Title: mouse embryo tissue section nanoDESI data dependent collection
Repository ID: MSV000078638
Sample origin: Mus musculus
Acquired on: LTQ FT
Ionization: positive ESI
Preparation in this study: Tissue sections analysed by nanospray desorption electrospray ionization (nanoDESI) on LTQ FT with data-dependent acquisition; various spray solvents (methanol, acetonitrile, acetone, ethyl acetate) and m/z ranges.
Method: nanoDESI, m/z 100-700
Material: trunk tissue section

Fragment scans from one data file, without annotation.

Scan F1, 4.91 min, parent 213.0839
```
mz:63.053 int:61
mz:94.091 int:109
mz:96.044 int:300
mz:119.078 int:145
mz:123.005 int:51
mz:127.115 int:107
mz:130.997 int:130
mz:135.131 int:60
mz:136.062 int:51
mz:139.055 int:48
mz:166.041 int:83
mz:177.209 int:377
mz:180.040 int:999
mz:181.051 int:679
mz:194.103 int:54
mz:195.132 int:682
mz:196.068 int:109
mz:199.016 int:131
```

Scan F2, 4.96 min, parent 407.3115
```
mz:251.273 int:42
mz:281.262 int:150
mz:287.218 int:230
mz:293.235 int:269
mz:294.199 int:466
mz:295.223 int:252
mz:319.322 int:101
mz:345.273 int:41
mz:347.134 int:101
mz:349.312 int:747
mz:362.139 int:88
mz:363.266 int:292
mz:374.312 int:291
mz:375.249 int:999
mz:377.320 int:82
mz:388.288 int:582
mz:389.229 int:913
mz:390.312 int:98
```

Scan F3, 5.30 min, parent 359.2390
```
mz:185.050 int:135
mz:247.226 int:132
mz:257.099 int:330
mz:287.096 int:558
mz:297.260 int:218
mz:299.182 int:52
mz:314.231 int:169
mz:321.182 int:55
mz:322.317 int:127
mz:326.273 int:480
mz:327.231 int:869
mz:328.256 int:716
mz:329.255 int:999
mz:340.408 int:621
mz:341.203 int:800
```

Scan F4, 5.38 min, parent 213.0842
```
mz:94.132 int:148
mz:95.959 int:384
mz:113.067 int:56
mz:119.112 int:103
mz:122.977 int:49
mz:127.155 int:133
mz:130.980 int:100
mz:136.063 int:64
mz:139.100 int:56
mz:149.193 int:59
mz:165.946 int:63
mz:177.083 int:473
mz:180.057 int:999
mz:181.015 int:909
mz:194.114 int:87
mz:195.021 int:824
mz:196.076 int:112
mz:198.945 int:114
```

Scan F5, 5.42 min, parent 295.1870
```
mz:183.006 int:999
mz:184.035 int:65
mz:195.131 int:106
mz:213.145 int:86
mz:221.150 int:113
mz:235.142 int:134
mz:236.185 int:222
mz:237.096 int:233
mz:251.066 int:57
mz:252.279 int:61
mz:263.196 int:473
mz:264.236 int:261
mz:265.187 int:178
mz:266.114 int:110
mz:269.155 int:163
mz:277.189 int:151
mz:278.100 int:147
mz:279.080 int:221
```

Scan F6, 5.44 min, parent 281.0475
```
mz:104.129 int:326
mz:165.044 int:90
mz:184.997 int:66
mz:198.987 int:103
mz:204.986 int:460
mz:206.008 int:971
mz:213.136 int:143
mz:221.081 int:546
mz:222.078 int:123
mz:237.097 int:73
mz:238.087 int:97
mz:248.118 int:313
mz:249.152 int:999
mz:250.141 int:309
mz:262.209 int:187
mz:263.157 int:353
mz:265.102 int:351
mz:266.086 int:82
```

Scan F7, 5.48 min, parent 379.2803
```
mz:265.216 int:365
mz:266.203 int:513
mz:267.224 int:53
mz:276.225 int:55
mz:281.260 int:238
mz:301.307 int:141
mz:317.273 int:124
mz:319.184 int:107
mz:320.228 int:51
mz:321.237 int:305
mz:335.210 int:562
mz:336.145 int:125
mz:346.224 int:584
mz:347.245 int:999
mz:348.230 int:285
mz:360.320 int:221
mz:361.195 int:501
mz:362.323 int:55
```

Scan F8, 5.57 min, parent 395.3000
```
mz:209.095 int:87
mz:249.129 int:54
mz:281.175 int:584
mz:282.156 int:999
mz:283.196 int:157
mz:284.234 int:48
mz:327.176 int:40
mz:335.246 int:41
mz:351.234 int:85
mz:363.286 int:210
mz:364.309 int:60
mz:377.288 int:91
```

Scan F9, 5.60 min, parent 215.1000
```
mz:95.971 int:999
mz:101.024 int:60
mz:136.015 int:400
mz:182.133 int:76
mz:183.085 int:73
mz:185.111 int:323
mz:196.112 int:49
mz:197.115 int:87
```

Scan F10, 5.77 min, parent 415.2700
```
mz:170.958 int:53
mz:188.984 int:51
mz:301.094 int:463
mz:302.072 int:999
mz:303.086 int:135
mz:356.692 int:81
```

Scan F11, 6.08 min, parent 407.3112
```
mz:281.156 int:227
mz:287.166 int:128
mz:293.174 int:184
mz:294.199 int:200
mz:295.181 int:147
mz:307.167 int:103
mz:339.259 int:100
mz:346.161 int:267
mz:347.223 int:186
mz:349.149 int:549
mz:363.224 int:262
mz:364.309 int:157
mz:374.261 int:383
mz:375.200 int:999
mz:376.276 int:216
mz:388.194 int:386
mz:389.269 int:539
mz:390.239 int:220
```

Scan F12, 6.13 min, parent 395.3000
```
mz:191.067 int:46
mz:209.087 int:159
mz:281.127 int:612
mz:282.131 int:999
mz:283.176 int:128
mz:327.044 int:42
mz:351.251 int:71
mz:363.263 int:200
mz:377.314 int:137
```
